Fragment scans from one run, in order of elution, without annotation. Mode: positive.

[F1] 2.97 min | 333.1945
| m/z | rel. int. |
|---|---|
| 79.0152 | 3 |
| 81.0321 | 5 |
| 83.0478 | 3 |
| 91.0183 | 7 |
| 95.0139 | 3 |
| 105.0359 | 8 |
| 106.0392 | 3 |
| 107.0527 | 32 |
| 108.0555 | 4 |
| 109.0320 | 5 |
| 109.0682 | 100 |
| 110.0725 | 12 |
| 115.0224 | 3 |
| 117.0372 | 7 |
| 127.0804 | 6 |
| 131.0558 | 7 |
| 133.0701 | 8 |
| 135.0517 | 56 |
| 136.0571 | 4 |
| 137.0666 | 6 |
| 149.0690 | 3 |
| 151.0844 | 4 |
| 159.0910 | 6 |
| 161.0715 | 9 |
| 163.0502 | 36 |
| 177.0686 | 4 |
| 179.0838 | 3 |
| 315.1811 | 6 |

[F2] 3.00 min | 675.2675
| m/z | rel. int. |
|---|---|
| 109.0669 | 3 |
| 145.0723 | 3 |
| 165.1032 | 3 |
| 184.0526 | 3 |
| 189.1004 | 3 |
| 215.1241 | 5 |
| 225.1027 | 3 |
| 343.1681 | 3 |
| 492.2064 | 4 |
| 497.1774 | 5 |
| 498.1838 | 4 |
| 516.1954 | 4 |
| 524.2327 | 2 |
| 545.2399 | 3 |
| 556.1910 | 4 |
| 557.2014 | 3 |
| 558.1931 | 4 |
| 571.2242 | 3 |
| 625.2198 | 3 |
| 643.2382 | 18 |
| 644.2432 | 25 |
| 645.2530 | 16 |
| 646.2487 | 12 |
| 657.2596 | 22 |
| 658.2532 | 12 |
| 659.2797 | 4 |
| 672.3244 | 10 |
| 675.2659 | 100 |

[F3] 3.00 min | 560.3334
| m/z | rel. int. |
|---|---|
| 86.0609 | 5 |
| 104.0727 | 35 |
| 119.0520 | 2 |
| 124.9702 | 5 |
| 125.0314 | 2 |
| 137.0982 | 2 |
| 149.0701 | 2 |
| 173.1161 | 2 |
| 184.0501 | 100 |
| 185.0532 | 6 |
| 186.0550 | 2 |
| 283.1233 | 2 |
| 303.2195 | 4 |
| 499.2390 | 2 |
| 540.3051 | 4 |
| 542.3240 | 3 |
| 543.3325 | 2 |
| 560.3317 | 11 |

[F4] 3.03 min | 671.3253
| m/z | rel. int. |
|---|---|
| 184.0578 | 4 |
| 199.0890 | 4 |
| 199.1279 | 4 |
| 215.1198 | 5 |
| 254.1225 | 3 |
| 323.2056 | 3 |
| 508.2104 | 3 |
| 509.2673 | 28 |
| 510.2782 | 4 |
| 523.2307 | 3 |
| 562.2464 | 4 |
| 607.2172 | 3 |
| 621.2784 | 3 |
| 629.1505 | 3 |
| 643.2429 | 4 |
| 644.2549 | 6 |
| 645.2747 | 3 |
| 657.2581 | 5 |
| 668.3972 | 3 |
| 669.2914 | 6 |
| 671.3271 | 100 |

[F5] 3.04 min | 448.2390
| m/z | rel. int. |
|---|---|
| 79.0161 | 5 |
| 93.0342 | 15 |
| 95.0513 | 6 |
| 107.0525 | 7 |
| 109.0672 | 10 |
| 117.0368 | 5 |
| 122.0742 | 6 |
| 123.0851 | 11 |
| 133.0719 | 10 |
| 135.0858 | 13 |
| 145.0739 | 7 |
| 149.1039 | 9 |
| 159.0895 | 7 |
| 215.1603 | 7 |
| 241.0727 | 5 |
| 307.2134 | 100 |
| 308.2208 | 9 |

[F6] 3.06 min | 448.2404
| m/z | rel. int. |
|---|---|
| 81.0353 | 3 |
| 91.0161 | 3 |
| 93.0331 | 13 |
| 95.0492 | 5 |
| 98.9493 | 3 |
| 107.0513 | 5 |
| 109.0314 | 3 |
| 117.0384 | 8 |
| 119.0543 | 5 |
| 121.0699 | 4 |
| 123.0494 | 3 |
| 123.0848 | 4 |
| 131.0558 | 4 |
| 133.0717 | 6 |
| 135.0872 | 12 |
| 137.1023 | 3 |
| 141.9976 | 3 |
| 145.0733 | 5 |
| 147.0885 | 3 |
| 149.1046 | 9 |
| 215.1566 | 4 |
| 216.0435 | 3 |
| 216.1640 | 3 |
| 233.1724 | 5 |
| 276.2166 | 21 |
| 277.2208 | 3 |
| 307.2133 | 100 |
| 308.2169 | 14 |

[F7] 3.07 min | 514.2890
| m/z | rel. int. |
|---|---|
| 86.0588 | 6 |
| 91.0186 | 2 |
| 104.0730 | 19 |
| 105.0366 | 2 |
| 119.0544 | 2 |
| 124.9681 | 7 |
| 129.0386 | 2 |
| 131.0549 | 4 |
| 133.0724 | 5 |
| 135.0867 | 2 |
| 145.0743 | 2 |
| 146.9501 | 2 |
| 147.0895 | 2 |
| 157.0756 | 2 |
| 162.9440 | 2 |
| 184.0502 | 100 |
| 185.0511 | 5 |
| 213.1471 | 2 |
| 231.1516 | 2 |
| 301.0747 | 4 |
| 303.0907 | 28 |
| 304.0949 | 5 |
| 309.0120 | 2 |
| 377.1298 | 2 |
| 453.1963 | 7 |
| 454.1972 | 2 |
| 496.2794 | 3 |
| 514.2876 | 10 |

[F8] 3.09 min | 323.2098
| m/z | rel. int. |
|---|---|
| 79.0156 | 21 |
| 91.0180 | 46 |
| 93.0342 | 35 |
| 95.0501 | 15 |
| 105.0361 | 62 |
| 107.0514 | 36 |
| 117.0380 | 19 |
| 119.0537 | 45 |
| 121.0698 | 49 |
| 129.0397 | 24 |
| 131.0557 | 45 |
| 133.0715 | 100 |
| 135.0878 | 46 |
| 143.0571 | 26 |
| 145.0732 | 51 |
| 147.0892 | 89 |
| 149.0690 | 14 |
| 157.0754 | 21 |
| 159.0909 | 16 |
| 161.1058 | 13 |
| 171.0917 | 54 |
| 185.1097 | 19 |
| 187.1254 | 16 |
| 189.1411 | 13 |
| 203.1211 | 11 |
| 203.1581 | 12 |
| 213.1430 | 53 |
| 231.1559 | 39 |

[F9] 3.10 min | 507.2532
| m/z | rel. int. |
|---|---|
| 86.0586 | 1 |
| 124.9680 | 1 |
| 127.0027 | 1 |
| 133.0703 | 1 |
| 175.0853 | 1 |
| 184.0506 | 12 |
| 185.0182 | 1 |
| 185.0537 | 1 |
| 259.0617 | 1 |
| 262.1010 | 1 |
| 345.1916 | 1 |
| 507.2530 | 100 |

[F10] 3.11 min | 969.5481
| m/z | rel. int. |
|---|---|
| 119.0537 | 6 |
| 121.0698 | 10 |
| 131.0556 | 10 |
| 133.0716 | 29 |
| 134.0757 | 3 |
| 135.0511 | 3 |
| 135.0877 | 11 |
| 145.0732 | 9 |
| 147.0893 | 29 |
| 149.0691 | 8 |
| 157.0746 | 4 |
| 163.0337 | 4 |
| 171.0916 | 8 |
| 175.0870 | 3 |
| 185.1091 | 4 |
| 189.1049 | 6 |
| 189.1414 | 5 |
| 203.1225 | 3 |
| 203.1580 | 16 |
| 213.1435 | 66 |
| 214.1469 | 13 |
| 231.1557 | 100 |
| 232.1588 | 19 |
| 249.1664 | 5 |
| 305.1973 | 11 |
| 323.2098 | 78 |
| 324.2135 | 16 |
| 467.2581 | 10 |

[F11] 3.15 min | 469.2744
| m/z | rel. int. |
|---|---|
| 79.0159 | 21 |
| 81.0316 | 17 |
| 84.9912 | 32 |
| 91.0033 | 28 |
| 91.0184 | 20 |
| 93.0344 | 67 |
| 95.0506 | 24 |
| 96.9937 | 52 |
| 100.9893 | 24 |
| 107.0517 | 35 |
| 108.9956 | 14 |
| 109.0678 | 16 |
| 119.0536 | 19 |
| 121.0703 | 27 |
| 127.0090 | 37 |
| 131.0556 | 26 |
| 133.0711 | 30 |
| 135.0877 | 68 |
| 145.0226 | 14 |
| 145.0735 | 22 |
| 147.0902 | 17 |
| 149.0681 | 13 |
| 149.1046 | 19 |
| 159.0905 | 19 |
| 173.1085 | 19 |
| 184.0504 | 100 |
| 215.1596 | 30 |
| 307.2140 | 56 |

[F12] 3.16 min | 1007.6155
| m/z | rel. int. |
|---|---|
| 104.0739 | 16 |
| 149.0700 | 5 |
| 184.0497 | 63 |
| 379.1500 | 6 |
| 380.1519 | 4 |
| 492.3053 | 100 |
| 493.3069 | 25 |
| 494.3089 | 10 |
| 498.2953 | 9 |
| 509.2736 | 9 |
| 514.2896 | 5 |
| 516.3064 | 89 |
| 517.3041 | 42 |
| 518.3091 | 12 |
| 521.2714 | 24 |
| 523.3487 | 4 |
| 525.2409 | 53 |
| 526.2447 | 5 |
| 541.2195 | 8 |
| 542.2048 | 6 |
| 543.2083 | 7 |
| 544.1942 | 8 |
| 545.2056 | 10 |
| 546.2441 | 5 |

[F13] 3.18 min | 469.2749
| m/z | rel. int. |
|---|---|
| 79.0157 | 21 |
| 84.9911 | 18 |
| 91.0031 | 19 |
| 91.0182 | 12 |
| 93.0345 | 32 |
| 95.0508 | 17 |
| 96.9932 | 31 |
| 100.9897 | 13 |
| 104.0733 | 14 |
| 105.0362 | 10 |
| 107.0527 | 19 |
| 115.0064 | 8 |
| 121.0693 | 10 |
| 127.0087 | 20 |
| 131.0558 | 14 |
| 133.0726 | 11 |
| 135.0872 | 47 |
| 145.0223 | 8 |
| 145.0724 | 16 |
| 147.0896 | 10 |
| 149.1055 | 14 |
| 159.0901 | 11 |
| 173.1074 | 11 |
| 184.0499 | 100 |
| 215.1595 | 18 |
| 233.1695 | 9 |
| 307.2124 | 38 |
| 308.2180 | 12 |

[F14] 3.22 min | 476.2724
| m/z | rel. int. |
|---|---|
| 91.0172 | 6 |
| 93.0354 | 14 |
| 95.0505 | 14 |
| 107.0526 | 9 |
| 109.0662 | 6 |
| 117.0378 | 7 |
| 121.0691 | 13 |
| 123.0851 | 5 |
| 131.0557 | 6 |
| 133.0694 | 9 |
| 135.0889 | 6 |
| 159.0942 | 6 |
| 161.1051 | 8 |
| 163.1233 | 5 |
| 172.9939 | 10 |
| 173.1100 | 10 |
| 174.1106 | 6 |
| 184.0500 | 10 |
| 201.1445 | 4 |
| 216.0430 | 6 |
| 261.2063 | 9 |
| 304.2498 | 31 |
| 311.2519 | 9 |
| 317.2348 | 4 |
| 335.2476 | 100 |
| 336.2549 | 29 |
| 337.2536 | 9 |
| 473.3569 | 5 |

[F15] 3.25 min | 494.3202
| m/z | rel. int. |
|---|---|
| 86.0597 | 4 |
| 104.0731 | 20 |
| 124.9690 | 8 |
| 184.0501 | 100 |
| 185.0537 | 6 |
| 186.0550 | 1 |
| 258.0939 | 3 |
| 311.2456 | 5 |
| 476.3094 | 4 |
| 477.3126 | 1 |
| 494.3201 | 12 |

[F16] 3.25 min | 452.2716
| m/z | rel. int. |
|---|---|
| 69.0310 | 2 |
| 83.0473 | 1 |
| 93.0327 | 1 |
| 95.0512 | 2 |
| 97.0649 | 2 |
| 98.9508 | 3 |
| 107.0513 | 2 |
| 111.0495 | 1 |
| 121.0709 | 4 |
| 123.0870 | 2 |
| 125.0643 | 1 |
| 135.0875 | 4 |
| 141.9972 | 1 |
| 149.1058 | 2 |
| 154.9820 | 3 |
| 172.9969 | 3 |
| 177.1431 | 1 |
| 184.0518 | 1 |
| 198.0306 | 3 |
| 216.0435 | 3 |
| 219.1902 | 3 |
| 237.2032 | 3 |
| 280.2484 | 17 |
| 281.2526 | 4 |
| 311.2451 | 100 |
| 312.2487 | 19 |
| 313.2501 | 2 |
| 391.2169 | 2 |

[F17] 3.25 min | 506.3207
| m/z | rel. int. |
|---|---|
| 86.0593 | 6 |
| 95.0512 | 3 |
| 97.0328 | 3 |
| 104.0730 | 32 |
| 107.0521 | 2 |
| 109.0655 | 3 |
| 121.0692 | 2 |
| 123.0861 | 5 |
| 124.9686 | 6 |
| 127.0013 | 6 |
| 128.0102 | 6 |
| 135.0891 | 4 |
| 137.0684 | 3 |
| 147.0864 | 4 |
| 149.1048 | 3 |
| 152.1277 | 3 |
| 161.1101 | 4 |
| 184.0502 | 100 |
| 215.1533 | 3 |
| 217.1752 | 17 |
| 233.1731 | 2 |
| 235.1865 | 9 |
| 309.2310 | 8 |
| 322.0186 | 2 |
| 476.3111 | 6 |
| 478.3112 | 2 |
| 488.3140 | 5 |
| 506.3169 | 5 |

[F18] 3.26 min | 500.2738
| m/z | rel. int. |
|---|---|
| 86.0592 | 18 |
| 104.0730 | 47 |
| 105.0740 | 8 |
| 106.0770 | 7 |
| 107.0531 | 5 |
| 119.0527 | 6 |
| 123.0501 | 8 |
| 124.9674 | 18 |
| 126.9742 | 17 |
| 129.0400 | 7 |
| 147.0888 | 6 |
| 149.1051 | 9 |
| 163.0859 | 10 |
| 184.0503 | 100 |
| 185.0531 | 59 |
| 186.0556 | 49 |
| 187.0629 | 7 |
| 293.1822 | 12 |
| 311.1958 | 10 |
| 312.2553 | 9 |
| 329.2040 | 8 |
| 359.2476 | 8 |
| 361.2614 | 26 |
| 479.3226 | 6 |
| 497.3275 | 12 |
| 498.3755 | 12 |

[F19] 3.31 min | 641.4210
| m/z | rel. int. |
|---|---|
| 107.0529 | 28 |
| 121.0704 | 41 |
| 125.0654 | 23 |
| 133.0710 | 29 |
| 143.0577 | 31 |
| 145.0732 | 33 |
| 147.0526 | 24 |
| 149.0684 | 47 |
| 151.0483 | 35 |
| 157.0746 | 49 |
| 159.0909 | 32 |
| 165.0652 | 67 |
| 169.0766 | 24 |
| 171.0929 | 38 |
| 183.0933 | 42 |
| 197.1102 | 25 |
| 203.1224 | 61 |
| 207.1151 | 28 |
| 209.1120 | 28 |
| 211.1277 | 31 |
| 215.1234 | 48 |
| 221.1326 | 88 |
| 223.1289 | 26 |
| 549.3558 | 100 |
| 550.3583 | 37 |
| 565.2422 | 27 |
| 593.2396 | 67 |
| 641.4197 | 80 |

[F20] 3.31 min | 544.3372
| m/z | rel. int. |
|---|---|
| 86.0594 | 5 |
| 104.0735 | 23 |
| 105.0754 | 2 |
| 124.9695 | 6 |
| 146.9551 | 6 |
| 147.0921 | 1 |
| 181.0039 | 1 |
| 184.0501 | 100 |
| 185.0543 | 7 |
| 258.0963 | 1 |
| 337.2617 | 4 |
| 483.2461 | 25 |
| 484.2476 | 6 |
| 505.2287 | 3 |
| 526.3292 | 2 |
| 542.3199 | 3 |
| 544.3403 | 7 |

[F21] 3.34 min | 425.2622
| m/z | rel. int. |
|---|---|
| 105.0363 | 57 |
| 106.0416 | 12 |
| 107.0515 | 14 |
| 109.0277 | 10 |
| 109.0687 | 100 |
| 110.0709 | 17 |
| 119.0537 | 31 |
| 120.0546 | 10 |
| 129.0412 | 10 |
| 133.0352 | 10 |
| 133.0726 | 15 |
| 135.0519 | 25 |
| 143.0562 | 32 |
| 145.0724 | 28 |
| 147.0527 | 15 |
| 156.0680 | 11 |
| 157.0750 | 24 |
| 159.0561 | 21 |
| 160.0590 | 11 |
| 171.0896 | 10 |
| 172.0663 | 12 |
| 173.0697 | 13 |
| 179.0609 | 20 |
| 185.1084 | 11 |
| 194.0863 | 16 |
| 195.0924 | 10 |
| 197.0722 | 13 |
| 227.1282 | 16 |

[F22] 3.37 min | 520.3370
| m/z | rel. int. |
|---|---|
| 86.0586 | 6 |
| 95.0520 | 1 |
| 104.0738 | 13 |
| 109.0696 | 1 |
| 124.9695 | 11 |
| 137.0317 | 1 |
| 184.0506 | 100 |
| 185.0519 | 4 |
| 237.2028 | 1 |
| 311.2442 | 1 |
| 327.1553 | 1 |
| 500.3097 | 1 |
| 502.3236 | 2 |
| 503.3240 | 2 |
| 518.3188 | 2 |
| 520.3386 | 6 |

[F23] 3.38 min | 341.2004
| m/z | rel. int. |
|---|---|
| 91.0186 | 14 |
| 93.0333 | 5 |
| 105.0349 | 5 |
| 119.0538 | 15 |
| 129.0393 | 9 |
| 131.0549 | 39 |
| 133.0715 | 5 |
| 135.0509 | 6 |
| 142.0482 | 6 |
| 143.0572 | 11 |
| 144.0650 | 6 |
| 145.0719 | 5 |
| 155.0600 | 15 |
| 156.0655 | 7 |
| 157.0747 | 14 |
| 159.0543 | 100 |
| 160.0593 | 6 |
| 169.0759 | 7 |
| 170.0821 | 5 |
| 171.0936 | 16 |
| 183.0927 | 7 |
| 189.1045 | 6 |
| 192.0748 | 5 |
| 199.0932 | 6 |
| 199.1292 | 9 |
| 221.1142 | 6 |
| 225.1075 | 9 |
| 281.1731 | 14 |

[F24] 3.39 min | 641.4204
| m/z | rel. int. |
|---|---|
| 119.0525 | 38 |
| 121.0690 | 44 |
| 133.0723 | 40 |
| 143.0580 | 32 |
| 145.0741 | 41 |
| 149.0694 | 56 |
| 151.0474 | 40 |
| 157.0743 | 44 |
| 159.0910 | 56 |
| 165.0658 | 85 |
| 169.0768 | 38 |
| 171.0931 | 50 |
| 173.1087 | 27 |
| 183.0929 | 33 |
| 185.1093 | 34 |
| 197.1087 | 33 |
| 199.1253 | 29 |
| 203.1217 | 66 |
| 207.1171 | 28 |
| 209.1133 | 40 |
| 211.1268 | 29 |
| 215.1243 | 53 |
| 221.1341 | 75 |
| 223.1306 | 33 |
| 286.1777 | 36 |
| 549.3552 | 100 |
| 550.3601 | 36 |
| 641.4193 | 91 |

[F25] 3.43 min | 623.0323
| m/z | rel. int. |
|---|---|
| 269.9221 | 6 |
| 289.9262 | 5 |
| 329.9520 | 5 |
| 331.9424 | 10 |
| 349.9496 | 4 |
| 351.9507 | 8 |
| 353.9413 | 5 |
| 373.9584 | 4 |
| 393.9615 | 20 |
| 413.9688 | 13 |
| 415.9677 | 14 |
| 455.9822 | 15 |
| 457.9730 | 4 |
| 475.9888 | 20 |
| 477.9848 | 42 |
| 478.9866 | 6 |
| 540.0031 | 89 |
| 541.0059 | 9 |
| 558.0151 | 29 |
| 559.0228 | 4 |
| 602.0212 | 5 |
| 607.2609 | 4 |
| 621.2256 | 4 |
| 623.0308 | 100 |

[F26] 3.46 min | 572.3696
| m/z | rel. int. |
|---|---|
| 86.0587 | 4 |
| 104.0735 | 19 |
| 105.0777 | 1 |
| 109.0314 | 1 |
| 123.0116 | 1 |
| 124.9691 | 9 |
| 151.1223 | 2 |
| 184.0500 | 100 |
| 185.0529 | 11 |
| 237.0918 | 1 |
| 258.0886 | 2 |
| 311.2469 | 6 |
| 349.2259 | 4 |
| 389.2997 | 1 |
| 554.3574 | 5 |
| 555.3583 | 2 |
| 572.3683 | 10 |

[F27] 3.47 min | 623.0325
| m/z | rel. int. |
|---|---|
| 269.9214 | 4 |
| 289.9319 | 7 |
| 290.9112 | 4 |
| 329.9446 | 4 |
| 331.9435 | 9 |
| 351.9513 | 6 |
| 352.9386 | 3 |
| 353.9488 | 6 |
| 373.9554 | 5 |
| 391.9662 | 5 |
| 393.9609 | 16 |
| 411.9696 | 4 |
| 413.9681 | 12 |
| 415.9662 | 10 |
| 435.9737 | 3 |
| 455.9815 | 16 |
| 475.9883 | 17 |
| 477.9845 | 30 |
| 478.9867 | 4 |
| 540.0043 | 81 |
| 541.0074 | 12 |
| 558.0203 | 26 |
| 575.2289 | 4 |
| 607.2574 | 3 |
| 623.0313 | 100 |

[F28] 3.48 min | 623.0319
| m/z | rel. int. |
|---|---|
| 125.9603 | 5 |
| 269.9187 | 5 |
| 287.9312 | 5 |
| 289.9301 | 7 |
| 290.9139 | 7 |
| 329.9431 | 5 |
| 331.9423 | 17 |
| 333.9389 | 6 |
| 351.9531 | 9 |
| 371.9594 | 4 |
| 373.9550 | 5 |
| 393.9616 | 22 |
| 395.9580 | 6 |
| 413.9691 | 15 |
| 415.9640 | 14 |
| 455.9821 | 19 |
| 457.9790 | 4 |
| 475.9875 | 19 |
| 477.9845 | 37 |
| 478.9891 | 5 |
| 540.0040 | 99 |
| 541.0087 | 13 |
| 558.0150 | 30 |
| 559.0165 | 7 |
| 575.2239 | 9 |
| 602.0287 | 5 |
| 607.2564 | 9 |
| 623.0322 | 100 |

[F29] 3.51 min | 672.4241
| m/z | rel. int. |
|---|---|
| 133.0709 | 9 |
| 149.0683 | 15 |
| 157.0748 | 8 |
| 184.0503 | 100 |
| 253.1199 | 9 |
| 404.1891 | 25 |
| 492.2089 | 27 |
| 493.2083 | 10 |
| 521.2161 | 10 |
| 535.2298 | 8 |
| 549.2117 | 12 |
| 553.2422 | 12 |
| 563.2269 | 8 |
| 565.2411 | 17 |
| 581.2405 | 28 |
| 582.2400 | 10 |
| 593.2377 | 22 |
| 594.2410 | 13 |
| 607.2560 | 10 |
| 613.2612 | 19 |
| 614.2720 | 16 |
| 623.2491 | 8 |
| 624.2496 | 8 |
| 625.2653 | 13 |
| 639.2692 | 15 |
| 641.2595 | 88 |
| 642.2617 | 32 |
| 643.2676 | 10 |

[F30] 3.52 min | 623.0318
| m/z | rel. int. |
|---|---|
| 245.9182 | 3 |
| 269.9228 | 4 |
| 287.9337 | 7 |
| 289.9298 | 7 |
| 291.9245 | 5 |
| 331.9394 | 9 |
| 333.9350 | 4 |
| 349.9524 | 3 |
| 351.9500 | 10 |
| 353.9468 | 5 |
| 393.9627 | 11 |
| 395.9628 | 5 |
| 413.9697 | 14 |
| 415.9646 | 13 |
| 455.9832 | 15 |
| 457.9753 | 6 |
| 475.9876 | 21 |
| 477.9863 | 37 |
| 478.9803 | 5 |
| 540.0038 | 93 |
| 541.0071 | 12 |
| 558.0139 | 29 |
| 623.0314 | 100 |

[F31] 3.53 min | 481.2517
| m/z | rel. int. |
|---|---|
| 81.0321 | 6 |
| 93.0352 | 2 |
| 95.0511 | 9 |
| 98.9490 | 6 |
| 107.0544 | 2 |
| 109.0689 | 12 |
| 115.0416 | 2 |
| 116.9635 | 3 |
| 121.0693 | 4 |
| 123.0871 | 6 |
| 125.0665 | 3 |
| 131.0562 | 3 |
| 133.0652 | 2 |
| 134.0741 | 2 |
| 135.0859 | 3 |
| 147.0870 | 4 |
| 149.1054 | 6 |
| 154.9833 | 12 |
| 157.0735 | 2 |
| 161.1034 | 3 |
| 172.9959 | 11 |
| 181.0073 | 2 |
| 217.1772 | 3 |
| 235.1855 | 3 |
| 247.0376 | 4 |
| 267.0970 | 2 |
| 309.2299 | 100 |
| 310.2321 | 25 |

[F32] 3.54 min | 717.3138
| m/z | rel. int. |
|---|---|
| 184.0492 | 100 |
| 194.9821 | 29 |
| 237.2043 | 12 |
| 547.4677 | 48 |
| 548.2491 | 8 |
| 548.4711 | 18 |
| 549.4835 | 18 |
| 575.2277 | 8 |
| 580.2654 | 92 |
| 581.2666 | 41 |
| 582.2669 | 13 |
| 597.2760 | 11 |
| 607.2534 | 8 |
| 625.2653 | 36 |
| 635.2534 | 45 |
| 636.2544 | 24 |
| 653.2619 | 15 |
| 656.2462 | 9 |
| 667.2773 | 54 |
| 668.2878 | 11 |
| 670.2678 | 8 |
| 671.2844 | 8 |
| 675.1567 | 8 |
| 683.2850 | 9 |
| 685.2980 | 30 |
| 686.2878 | 10 |
| 689.2917 | 8 |
| 715.4574 | 12 |

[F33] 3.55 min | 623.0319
| m/z | rel. int. |
|---|---|
| 274.9142 | 5 |
| 289.9279 | 7 |
| 329.9428 | 4 |
| 331.9445 | 13 |
| 351.9502 | 5 |
| 353.9422 | 5 |
| 371.9623 | 4 |
| 373.9523 | 4 |
| 393.9623 | 21 |
| 413.9692 | 6 |
| 415.9681 | 10 |
| 455.9843 | 13 |
| 457.9776 | 7 |
| 475.9891 | 18 |
| 477.9847 | 34 |
| 478.9884 | 5 |
| 540.0024 | 90 |
| 541.0067 | 7 |
| 544.2002 | 5 |
| 545.2101 | 4 |
| 548.2016 | 6 |
| 558.0143 | 29 |
| 563.2272 | 4 |
| 576.2278 | 10 |
| 591.2220 | 9 |
| 593.2242 | 5 |
| 620.2153 | 4 |
| 623.0326 | 100 |

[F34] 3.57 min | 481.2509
| m/z | rel. int. |
|---|---|
| 80.0116 | 6 |
| 81.0313 | 15 |
| 91.0180 | 9 |
| 95.0506 | 26 |
| 98.9499 | 23 |
| 103.0032 | 6 |
| 109.0672 | 7 |
| 121.0720 | 6 |
| 125.0666 | 6 |
| 133.0722 | 7 |
| 135.0882 | 7 |
| 137.1064 | 6 |
| 147.0858 | 7 |
| 149.1075 | 8 |
| 151.1189 | 9 |
| 154.9838 | 17 |
| 155.9873 | 7 |
| 172.9987 | 12 |
| 176.9671 | 7 |
| 189.1070 | 7 |
| 193.0648 | 6 |
| 194.9802 | 17 |
| 217.1751 | 14 |
| 265.1784 | 10 |
| 266.1799 | 7 |
| 309.2299 | 100 |
| 310.2326 | 32 |
| 311.2378 | 8 |

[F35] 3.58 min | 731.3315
| m/z | rel. int. |
|---|---|
| 184.0497 | 100 |
| 295.1301 | 4 |
| 515.2001 | 7 |
| 516.2130 | 7 |
| 547.2343 | 7 |
| 548.2423 | 8 |
| 549.2422 | 5 |
| 551.2646 | 4 |
| 561.2066 | 5 |
| 565.2410 | 5 |
| 575.2266 | 6 |
| 576.2304 | 6 |
| 577.2411 | 6 |
| 579.2577 | 11 |
| 580.2657 | 37 |
| 581.2681 | 17 |
| 603.2146 | 5 |
| 607.2553 | 18 |
| 635.2518 | 53 |
| 636.2550 | 28 |
| 637.2505 | 8 |
| 667.2737 | 24 |
| 668.2794 | 11 |
| 669.2807 | 5 |
| 699.3118 | 6 |
| 700.3132 | 5 |
| 701.2824 | 5 |
| 731.3339 | 14 |

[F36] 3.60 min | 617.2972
| m/z | rel. int. |
|---|---|
| 109.0672 | 9 |
| 145.0734 | 7 |
| 163.0845 | 7 |
| 253.1177 | 16 |
| 287.9282 | 8 |
| 331.9441 | 17 |
| 351.9451 | 7 |
| 413.9649 | 18 |
| 455.9827 | 21 |
| 475.9860 | 16 |
| 477.9853 | 21 |
| 483.2004 | 22 |
| 484.1981 | 9 |
| 497.1983 | 8 |
| 515.2260 | 19 |
| 529.2383 | 15 |
| 539.2305 | 16 |
| 540.0038 | 67 |
| 553.2484 | 10 |
| 554.2431 | 16 |
| 555.2056 | 10 |
| 558.0137 | 21 |
| 573.2290 | 7 |
| 576.2650 | 10 |
| 585.2700 | 100 |
| 586.2721 | 40 |
| 587.2763 | 11 |
| 617.2969 | 28 |

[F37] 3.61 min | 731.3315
| m/z | rel. int. |
|---|---|
| 184.0505 | 22 |
| 501.1836 | 5 |
| 515.2037 | 15 |
| 516.2114 | 20 |
| 517.2142 | 9 |
| 533.2151 | 8 |
| 534.2195 | 6 |
| 547.2319 | 13 |
| 548.2378 | 15 |
| 549.2457 | 7 |
| 565.2406 | 8 |
| 575.2277 | 26 |
| 576.2344 | 15 |
| 579.2610 | 16 |
| 580.2657 | 37 |
| 581.2704 | 17 |
| 603.2208 | 10 |
| 607.2565 | 20 |
| 608.2599 | 11 |
| 635.2509 | 100 |
| 636.2539 | 51 |
| 637.2581 | 14 |
| 667.2775 | 30 |
| 668.2809 | 17 |
| 669.2896 | 5 |
| 699.3046 | 10 |
| 700.3052 | 6 |
| 731.3285 | 6 |

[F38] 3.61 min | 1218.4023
| m/z | rel. int. |
|---|---|
| 532.1724 | 26 |
| 533.1776 | 22 |
| 534.1785 | 9 |
| 535.1831 | 4 |
| 549.1750 | 100 |
| 550.1784 | 52 |
| 551.1783 | 21 |
| 552.1828 | 6 |
| 563.1953 | 4 |
| 564.1975 | 4 |
| 565.2047 | 8 |
| 566.2031 | 4 |
| 567.1901 | 13 |
| 568.1893 | 7 |
| 569.1862 | 4 |
| 590.2040 | 3 |
| 591.1881 | 36 |
| 592.1929 | 19 |
| 593.1883 | 11 |
| 594.1951 | 3 |
| 608.1910 | 8 |
| 609.1986 | 52 |
| 610.2010 | 30 |
| 611.2009 | 14 |
| 612.2018 | 4 |
| 627.2098 | 16 |
| 628.2104 | 10 |
| 629.2084 | 5 |

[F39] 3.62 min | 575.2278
| m/z | rel. int. |
|---|---|
| 261.2039 | 7 |
| 456.1827 | 7 |
| 481.1938 | 5 |
| 483.1693 | 11 |
| 484.1864 | 20 |
| 485.2025 | 7 |
| 498.1970 | 23 |
| 499.2101 | 72 |
| 500.2137 | 32 |
| 501.1925 | 9 |
| 513.2215 | 8 |
| 514.2302 | 20 |
| 515.2174 | 5 |
| 516.2138 | 45 |
| 517.2180 | 12 |
| 525.1941 | 5 |
| 531.2366 | 100 |
| 532.2373 | 17 |
| 533.2352 | 6 |
| 534.2334 | 5 |
| 543.2032 | 5 |
| 547.2203 | 6 |
| 557.2239 | 18 |
| 558.2185 | 8 |
| 560.2006 | 6 |
| 573.2297 | 54 |
| 575.2311 | 55 |

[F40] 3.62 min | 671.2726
| m/z | rel. int. |
|---|---|
| 184.0488 | 15 |
| 416.1544 | 9 |
| 444.1510 | 18 |
| 476.1773 | 20 |
| 481.2224 | 8 |
| 482.2250 | 28 |
| 493.2247 | 8 |
| 498.2210 | 8 |
| 509.2157 | 21 |
| 510.2148 | 9 |
| 537.2108 | 8 |
| 539.2258 | 8 |
| 541.2401 | 11 |
| 552.2344 | 9 |
| 563.2305 | 15 |
| 569.2385 | 50 |
| 570.2412 | 15 |
| 579.2262 | 12 |
| 580.2291 | 9 |
| 597.2345 | 17 |
| 605.2399 | 8 |
| 612.2604 | 9 |
| 621.2385 | 8 |
| 622.2418 | 8 |
| 637.2636 | 18 |
| 638.2725 | 10 |
| 669.2934 | 9 |
| 671.2732 | 100 |

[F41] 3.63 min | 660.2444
| m/z | rel. int. |
|---|---|
| 109.0696 | 17 |
| 119.0552 | 9 |
| 143.0611 | 8 |
| 149.0722 | 17 |
| 184.0514 | 11 |
| 199.0968 | 7 |
| 215.1220 | 7 |
| 247.1297 | 11 |
| 513.1790 | 12 |
| 514.1760 | 7 |
| 521.2134 | 9 |
| 525.2083 | 33 |
| 526.2123 | 27 |
| 527.2079 | 12 |
| 555.2311 | 10 |
| 557.2394 | 100 |
| 558.2408 | 39 |
| 559.2428 | 16 |
| 584.2574 | 9 |
| 597.2678 | 9 |
| 599.2428 | 9 |
| 601.2300 | 69 |
| 602.2336 | 35 |
| 603.2335 | 16 |
| 604.2391 | 7 |
| 615.2321 | 8 |
| 617.2561 | 8 |
| 657.2854 | 9 |

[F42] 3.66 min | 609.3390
| m/z | rel. int. |
|---|---|
| 181.0597 | 1 |
| 277.1229 | 1 |
| 323.1345 | 2 |
| 359.2446 | 2 |
| 375.0949 | 1 |
| 463.1675 | 1 |
| 504.1708 | 2 |
| 504.2084 | 2 |
| 517.2095 | 2 |
| 531.2317 | 4 |
| 532.1652 | 2 |
| 534.2252 | 3 |
| 536.2100 | 2 |
| 549.1789 | 5 |
| 549.2450 | 8 |
| 550.1708 | 2 |
| 550.2443 | 3 |
| 551.1826 | 1 |
| 570.1810 | 2 |
| 576.2340 | 2 |
| 591.2513 | 2 |
| 592.2540 | 3 |
| 593.2518 | 1 |
| 606.4217 | 2 |
| 607.3195 | 8 |
| 609.3401 | 100 |

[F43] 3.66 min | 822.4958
| m/z | rel. int. |
|---|---|
| 133.0643 | 4 |
| 184.0506 | 100 |
| 185.0530 | 7 |
| 277.1642 | 4 |
| 357.1863 | 4 |
| 374.1199 | 4 |
| 374.2236 | 6 |
| 489.2399 | 12 |
| 507.2523 | 4 |
| 547.4660 | 5 |
| 575.2854 | 6 |
| 819.5759 | 4 |

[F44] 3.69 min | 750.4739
| m/z | rel. int. |
|---|---|
| 86.0604 | 3 |
| 146.9597 | 2 |
| 184.0505 | 100 |
| 185.0540 | 6 |
| 425.2119 | 2 |
| 511.2090 | 2 |
| 527.2070 | 2 |
| 528.2066 | 2 |
| 543.2393 | 2 |
| 581.2697 | 2 |
| 587.2258 | 67 |
| 588.2324 | 27 |
| 589.2383 | 7 |
| 607.4427 | 2 |
| 609.2404 | 3 |
| 623.2531 | 2 |
| 641.2640 | 3 |
| 651.2477 | 2 |
| 657.2285 | 2 |
| 658.2770 | 2 |
| 668.2843 | 2 |
| 673.2823 | 2 |
| 686.2698 | 2 |
| 689.2619 | 4 |
| 694.4681 | 2 |
| 721.2851 | 4 |
| 722.3046 | 2 |
| 750.4787 | 2 |

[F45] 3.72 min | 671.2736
| m/z | rel. int. |
|---|---|
| 469.1830 | 2 |
| 513.1742 | 11 |
| 514.1763 | 4 |
| 557.2373 | 2 |
| 588.2464 | 1 |
| 600.2206 | 6 |
| 601.2253 | 2 |
| 615.2452 | 100 |
| 616.2471 | 37 |
| 617.2463 | 6 |
| 643.2408 | 1 |

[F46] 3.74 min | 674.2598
| m/z | rel. int. |
|---|---|
| 184.0508 | 2 |
| 469.1823 | 2 |
| 470.1848 | 1 |
| 513.1733 | 11 |
| 514.1763 | 5 |
| 515.1741 | 3 |
| 557.2374 | 5 |
| 558.2391 | 2 |
| 559.2375 | 1 |
| 588.2528 | 2 |
| 595.2536 | 4 |
| 600.2216 | 7 |
| 601.2239 | 4 |
| 602.2194 | 1 |
| 615.2443 | 100 |
| 616.2474 | 54 |
| 617.2444 | 30 |
| 618.2454 | 8 |
| 619.2490 | 1 |
| 629.2618 | 1 |
| 643.2438 | 1 |
| 671.2797 | 1 |

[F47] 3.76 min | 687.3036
| m/z | rel. int. |
|---|---|
| 184.0502 | 26 |
| 516.2131 | 48 |
| 533.2191 | 21 |
| 561.2052 | 20 |
| 575.2289 | 33 |
| 579.2161 | 25 |
| 580.2703 | 24 |
| 581.2661 | 25 |
| 591.2602 | 40 |
| 592.2638 | 22 |
| 593.2424 | 35 |
| 594.2478 | 44 |
| 595.2456 | 24 |
| 612.2615 | 21 |
| 619.2525 | 38 |
| 621.2324 | 100 |
| 622.2397 | 45 |
| 623.2401 | 22 |
| 626.2677 | 31 |
| 635.2492 | 68 |
| 636.2516 | 37 |
| 637.2644 | 21 |
| 653.2584 | 30 |
| 654.2688 | 23 |
| 655.2692 | 31 |
| 656.2766 | 21 |
| 685.2858 | 53 |
| 687.2996 | 29 |

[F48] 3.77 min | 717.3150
| m/z | rel. int. |
|---|---|
| 184.0512 | 7 |
| 194.9811 | 9 |
| 446.2000 | 8 |
| 511.2662 | 16 |
| 539.2604 | 6 |
| 547.4720 | 9 |
| 555.2628 | 19 |
| 556.2610 | 9 |
| 581.2720 | 13 |
| 582.2609 | 10 |
| 583.2568 | 12 |
| 584.2596 | 8 |
| 597.2706 | 11 |
| 598.2780 | 29 |
| 599.2798 | 16 |
| 613.3010 | 14 |
| 614.3004 | 7 |
| 625.2650 | 24 |
| 626.2682 | 12 |
| 642.2671 | 8 |
| 643.2759 | 11 |
| 653.2583 | 14 |
| 654.2629 | 8 |
| 657.2938 | 12 |
| 685.2894 | 57 |
| 686.2938 | 24 |
| 687.2938 | 8 |
| 717.3165 | 100 |

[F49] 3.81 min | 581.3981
| m/z | rel. int. |
|---|---|
| 107.0518 | 17 |
| 109.0683 | 100 |
| 110.0703 | 18 |
| 119.0542 | 35 |
| 131.0552 | 22 |
| 135.0507 | 18 |
| 137.0687 | 17 |
| 143.0564 | 26 |
| 145.0731 | 28 |
| 147.0531 | 35 |
| 149.0688 | 40 |
| 157.0754 | 21 |
| 159.0548 | 21 |
| 169.0769 | 25 |
| 171.0928 | 27 |
| 173.1089 | 25 |
| 182.0857 | 18 |
| 195.0951 | 26 |
| 197.1114 | 34 |
| 209.1128 | 21 |
| 215.1250 | 26 |
| 221.1133 | 16 |
| 223.1287 | 19 |
| 233.1142 | 18 |
| 261.1478 | 24 |
| 263.1282 | 19 |
| 478.2301 | 28 |
| 479.2354 | 17 |

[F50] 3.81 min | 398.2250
| m/z | rel. int. |
|---|---|
| 107.0520 | 19 |
| 124.9695 | 14 |
| 137.0675 | 14 |
| 148.9964 | 70 |
| 167.0099 | 12 |
| 181.0700 | 12 |
| 184.0490 | 100 |
| 224.0530 | 13 |
| 240.0840 | 25 |
| 241.0797 | 16 |
| 250.0701 | 12 |
| 266.0615 | 15 |
| 268.0779 | 23 |
| 277.1877 | 12 |
| 296.1276 | 12 |
| 311.2954 | 15 |
| 398.2263 | 41 |

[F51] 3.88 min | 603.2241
| m/z | rel. int. |
|---|---|
| 177.1022 | 7 |
| 455.2286 | 7 |
| 471.2175 | 11 |
| 482.1964 | 9 |
| 483.1809 | 7 |
| 483.2115 | 15 |
| 484.1859 | 12 |
| 485.1856 | 9 |
| 488.2168 | 7 |
| 497.1974 | 13 |
| 498.2006 | 66 |
| 499.2069 | 66 |
| 500.2148 | 34 |
| 503.2407 | 8 |
| 515.2476 | 8 |
| 516.2159 | 7 |
| 526.1973 | 15 |
| 527.2054 | 100 |
| 528.2075 | 25 |
| 529.1892 | 17 |
| 531.2289 | 7 |
| 543.1974 | 15 |
| 544.2065 | 17 |
| 547.2308 | 11 |
| 549.2552 | 8 |
| 559.2304 | 8 |
| 600.2916 | 8 |
| 603.2218 | 66 |

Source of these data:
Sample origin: Pseudo-nitzschia multistriata
MS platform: impact HD
Study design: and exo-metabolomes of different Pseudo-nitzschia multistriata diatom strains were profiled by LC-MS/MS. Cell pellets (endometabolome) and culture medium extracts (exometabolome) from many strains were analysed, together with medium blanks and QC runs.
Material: cells (endometabolome)
Dataset: Pseudo-nitzschia multistriata
